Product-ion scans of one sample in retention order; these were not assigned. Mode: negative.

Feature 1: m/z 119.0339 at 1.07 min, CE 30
<mz>116.9110 94.0287 93.0335 90.9104 79.9562 77.0385 71.0474 69.9638 61.9872</mz>
<abundance>11 13 12 11 100 35 10 10 12</abundance>

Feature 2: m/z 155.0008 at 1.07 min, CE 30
<mz>59.0127</mz>
<abundance>100</abundance>

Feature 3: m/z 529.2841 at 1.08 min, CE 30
<mz>413.8242 305.9896 226.9144 122.9746 61.9872</mz>
<abundance>47 40 74 100 78</abundance>

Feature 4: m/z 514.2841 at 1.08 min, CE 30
<mz>514.2843 513.5306</mz>
<abundance>100 1</abundance>

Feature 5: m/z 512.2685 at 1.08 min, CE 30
<mz>512.2684</mz>
<abundance>100</abundance>

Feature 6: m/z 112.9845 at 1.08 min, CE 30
<mz>112.9845 68.9946</mz>
<abundance>9 100</abundance>

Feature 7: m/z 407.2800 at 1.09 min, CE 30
<mz>407.2797 254.9064</mz>
<abundance>100 1</abundance>

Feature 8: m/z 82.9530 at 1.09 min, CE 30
<mz>82.9531 66.9582</mz>
<abundance>100 4</abundance>

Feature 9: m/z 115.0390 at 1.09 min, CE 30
<mz>115.0390 114.9577 114.9353 114.8554</mz>
<abundance>1 1 100 1</abundance>

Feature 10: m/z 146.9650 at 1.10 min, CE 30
<mz>61.9873 57.9745</mz>
<abundance>100 14</abundance>

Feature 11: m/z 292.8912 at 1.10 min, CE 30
<mz>292.8913 274.8808 232.9244</mz>
<abundance>24 100 16</abundance>

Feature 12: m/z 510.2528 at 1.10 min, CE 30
<mz>510.2883 510.2530</mz>
<abundance>5 100</abundance>

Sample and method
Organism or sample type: Mus musculus
Mass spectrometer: Thermo Q Exactive HF-X Orbitrap
Run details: method: HILIC negative mode; genotype: hepatic Pptc7 knockout; treatment: fasting 18 h; material: Liver; extract: acetonitrile/methanol/water 4/4/2; chromatography: HILIC; Merck ZIC-HILIC (2.1x100 mm, 3.5 μm)
Dataset: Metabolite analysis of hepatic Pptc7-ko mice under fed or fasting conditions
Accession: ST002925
